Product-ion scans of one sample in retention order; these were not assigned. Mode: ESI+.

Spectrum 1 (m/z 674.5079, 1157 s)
+++, >30%:
138.0219; 156.0325; 392.2469; 410.2574
++, 5-30%:
184.0730; 265.2533; 393.2502; 411.2602; 412.2576
+, <5%:
394.2460

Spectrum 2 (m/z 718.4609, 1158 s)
+++, >30%:
718.4646
++, 5-30%:
166.9745; 436.2094; 458.2529
+, <5%:
115.0866; 181.9859; 440.2422; 549.4872

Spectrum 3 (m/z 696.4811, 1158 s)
+++, >30%:
414.2277; 432.2388
++, 5-30%:
138.0218; 156.0328; 178.0141; 418.2631; 424.2504; 433.2423; 436.2715; 696.4831

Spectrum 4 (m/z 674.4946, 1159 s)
+++, >30%:
138.0219; 156.0325; 392.2462; 410.2568
++, 5-30%:
184.0729; 265.2524; 393.2492; 411.2606
+, <5%:
69.0701; 412.2562

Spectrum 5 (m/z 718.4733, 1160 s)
+++, >30%:
718.4652
++, 5-30%:
166.9744; 436.2089; 458.2545
+, <5%:
70.0647; 181.9861; 437.2112; 440.2441; 549.4881

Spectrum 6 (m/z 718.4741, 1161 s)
+++, >30%:
718.4645
++, 5-30%:
166.9749; 436.2101; 458.2538
+, <5%:
70.0648; 178.0136; 181.9873; 437.2119; 440.2433; 549.4869

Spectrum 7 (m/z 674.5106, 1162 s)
+++, >30%:
138.0218; 156.0324; 392.2466; 410.2569
++, 5-30%:
184.0732; 265.2532; 393.2495; 411.2596; 412.2561
+, <5%:
394.2448

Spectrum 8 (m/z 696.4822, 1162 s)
+++, >30%:
414.2286; 432.2385
++, 5-30%:
138.0219; 156.0328; 178.0142; 415.2311; 418.2622; 433.2423; 436.2725; 696.4857

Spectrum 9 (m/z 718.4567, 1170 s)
+++, >30%:
718.4656
++, 5-30%:
166.9745; 436.2103; 458.2556
+, <5%:
70.0651; 178.0155; 181.9865; 437.2142; 440.2449; 549.4893

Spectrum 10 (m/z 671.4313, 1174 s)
+++, >30%:
138.0220; 156.0324; 392.2461; 410.2572; 671.4335
++, 5-30%:
184.0723; 265.2525; 411.2620
+, <5%:
393.2513

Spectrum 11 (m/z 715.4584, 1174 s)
+++, >30%:
166.9746; 436.2090; 715.4581
++, 5-30%:
181.9839

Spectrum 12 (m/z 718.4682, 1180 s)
+++, >30%:
718.4644
++, 5-30%:
166.9746; 436.2104
+, <5%:
70.0647; 437.2134; 440.2460; 458.2542; 549.4851; 716.4545

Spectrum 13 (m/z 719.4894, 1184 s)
+++, >30%:
719.4876
++, 5-30%:
166.9747; 436.2091; 458.2541
+, <5%:
115.0867; 178.0147; 437.2122; 440.2434; 549.4865; 717.4699

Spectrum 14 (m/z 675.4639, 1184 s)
+++, >30%:
410.2567; 675.4638
++, 5-30%:
138.0218; 156.0323; 184.0736; 392.2467; 393.2498; 411.2601
+, <5%:
265.2524; 673.4464

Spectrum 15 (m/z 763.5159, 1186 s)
+++, >30%:
763.5148
+, <5%:
70.0651; 115.0859; 727.5595; 745.5701; 761.5003

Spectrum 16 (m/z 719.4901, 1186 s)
+++, >30%:
719.4891
+, <5%:
166.9744; 178.0132; 436.2103; 437.2129; 440.2433; 458.2544; 549.4858; 717.4764

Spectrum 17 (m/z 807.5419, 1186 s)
+++, >30%:
807.5417
+, <5%:
184.0738; 551.3030; 752.5187; 805.5240

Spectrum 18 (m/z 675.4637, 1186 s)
+++, >30%:
675.4636
++, 5-30%:
138.0216; 156.0323; 392.2462; 410.2569; 411.2602
+, <5%:
81.0696; 184.0731; 265.2522; 393.2494

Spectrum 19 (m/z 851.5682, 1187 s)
+++, >30%:
851.5682
+, <5%:
595.3282; 718.4650

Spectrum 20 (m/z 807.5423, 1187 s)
+++, >30%:
807.5412
+, <5%:
551.3025; 752.5187

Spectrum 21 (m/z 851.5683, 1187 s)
+++, >30%:
851.5678
+, <5%:
166.9753; 595.3291; 718.4637; 719.4678

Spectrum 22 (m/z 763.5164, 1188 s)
+++, >30%:
763.5153
+, <5%:
70.0648; 115.0859; 507.2762; 727.5635; 745.5705

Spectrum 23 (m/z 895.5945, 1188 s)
+++, >30%:
895.5939
+, <5%:
639.3546

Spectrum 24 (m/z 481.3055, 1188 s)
+++, >30%:
481.3049
+, <5%:
133.0868; 283.2628; 284.2650; 479.3309

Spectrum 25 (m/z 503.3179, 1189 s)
+++, >30%:
503.3181
+, <5%:
89.0598; 133.0857; 283.2636; 284.2662

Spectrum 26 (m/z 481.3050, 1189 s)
+++, >30%:
481.3053
+, <5%:
283.2629; 479.3320

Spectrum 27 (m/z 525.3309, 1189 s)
+++, >30%:
525.3309
+, <5%:
283.2630; 284.2672; 523.3191; 523.3597

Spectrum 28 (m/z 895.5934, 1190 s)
+++, >30%:
895.5947
+, <5%:
639.3513

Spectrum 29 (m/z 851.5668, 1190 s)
+++, >30%:
851.5670
+, <5%:
166.9751; 595.3291; 718.4641; 719.4661

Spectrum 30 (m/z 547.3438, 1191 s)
+++, >30%:
547.3441
+, <5%:
283.2625

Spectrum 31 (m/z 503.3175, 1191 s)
+++, >30%:
503.3178
+, <5%:
283.2624; 501.3762

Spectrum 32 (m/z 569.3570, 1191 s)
+++, >30%:
569.3569
+, <5%:
283.2623

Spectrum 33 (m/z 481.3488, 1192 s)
+++, >30%:
481.3492
+, <5%:
479.3309

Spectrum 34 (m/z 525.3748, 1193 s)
+++, >30%:
525.3754
++, 5-30%:
525.3308; 525.8330

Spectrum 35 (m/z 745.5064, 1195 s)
+++, >30%:
745.5055
+, <5%:
166.9745; 195.0028

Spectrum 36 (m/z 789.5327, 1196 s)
+++, >30%:
789.5326
+, <5%:
507.2773

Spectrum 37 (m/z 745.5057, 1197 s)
+++, >30%:
745.5056
+, <5%:
195.0036; 463.2504

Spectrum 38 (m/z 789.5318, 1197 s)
+++, >30%:
789.5313
+, <5%:
507.2748; 579.2972

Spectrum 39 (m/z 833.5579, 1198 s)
+++, >30%:
833.5587
+, <5%:
551.3027; 623.3241

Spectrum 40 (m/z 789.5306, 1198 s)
+++, >30%:
789.5323
+, <5%:
507.2759; 579.2971

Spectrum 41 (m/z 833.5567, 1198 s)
+++, >30%:
833.5569
+, <5%:
551.3015; 623.3231

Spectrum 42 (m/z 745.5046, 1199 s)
+++, >30%:
745.5054
+, <5%:
195.0025; 463.2503

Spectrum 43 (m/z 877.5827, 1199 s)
+++, >30%:
877.5832
+, <5%:
595.3278; 667.3493

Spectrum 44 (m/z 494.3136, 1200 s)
+++, >30%:
494.3126
+, <5%:
89.0597; 133.0862; 309.2790; 310.2824

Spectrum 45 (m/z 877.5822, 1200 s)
+++, >30%:
877.5831
+, <5%:
595.3287; 667.3495

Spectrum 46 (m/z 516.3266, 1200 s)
+++, >30%:
516.3253
+, <5%:
89.0598; 133.0856; 309.2785; 310.2817

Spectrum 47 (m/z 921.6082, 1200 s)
+++, >30%:
921.6088
+, <5%:
639.3542; 711.3746

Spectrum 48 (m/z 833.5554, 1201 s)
+++, >30%:
833.5573
+, <5%:
551.3019; 623.3221

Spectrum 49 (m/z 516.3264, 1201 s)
+++, >30%:
516.3254
++, 5-30%:
309.2789
+, <5%:
89.0600; 133.0861; 310.2823

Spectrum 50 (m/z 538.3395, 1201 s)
+++, >30%:
538.3386
+, <5%:
89.0592; 133.0857; 309.2786; 310.2820

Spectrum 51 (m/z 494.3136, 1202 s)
+++, >30%:
494.3123
+, <5%:
89.0593; 133.0859; 309.2785; 310.2812

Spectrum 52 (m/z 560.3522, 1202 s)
+++, >30%:
560.3513
+, <5%:
89.0595; 309.2782; 310.2813

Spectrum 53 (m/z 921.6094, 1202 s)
+++, >30%:
921.6091
+, <5%:
639.3538; 711.3741

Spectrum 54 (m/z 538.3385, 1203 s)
+++, >30%:
538.3384
++, 5-30%:
309.2786
+, <5%:
89.0597; 133.0860; 310.2817

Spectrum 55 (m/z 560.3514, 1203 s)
+++, >30%:
560.3512
+, <5%:
89.0595; 133.0860; 309.2777; 310.2815

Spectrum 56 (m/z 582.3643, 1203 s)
+++, >30%:
582.3636
+, <5%:
89.0592; 309.2784; 310.2815; 516.3229

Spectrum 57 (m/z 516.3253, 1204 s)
+++, >30%:
516.3249
+, <5%:
89.0595; 309.2782; 310.2813

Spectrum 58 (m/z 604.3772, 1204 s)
+++, >30%:
604.3772
+, <5%:
89.0593; 309.2783; 310.2814; 538.3378; 538.8403

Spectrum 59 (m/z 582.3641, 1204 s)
+++, >30%:
582.3644
++, 5-30%:
309.2788
+, <5%:
89.0598; 133.0866; 310.2823

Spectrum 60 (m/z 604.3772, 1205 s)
+++, >30%:
604.3777
+, <5%:
89.0595; 133.0863; 309.2786; 310.2825; 538.3392

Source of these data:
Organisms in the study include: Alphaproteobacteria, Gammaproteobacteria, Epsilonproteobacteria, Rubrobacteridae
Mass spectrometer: maXis
Preparation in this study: Cultures (100 mL, mostly ASW/HD 1:10) grown 3-5 days; biomass extracted with acetone, reconstituted in acetonitrile; UPLC C18 column, positive ESI, Bruker maXis HD QToF, data-dependent MS/MS.
Study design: Sixty difficult-to-grow marine and terrestrial bacterial strains from four phyla were cultivated and their intracellular metabolomes profiled by LC-MS/MS. The aim was to compare metabolic potential across strains and phyla and pre-select promising producers of novel natural products. The design has one extract per strain and no treatment groups.
Sample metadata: material: bacterial cells; method: C18 reversed phase, positive ESI, maXis QToF; extract: acetone extract of biomass
Title: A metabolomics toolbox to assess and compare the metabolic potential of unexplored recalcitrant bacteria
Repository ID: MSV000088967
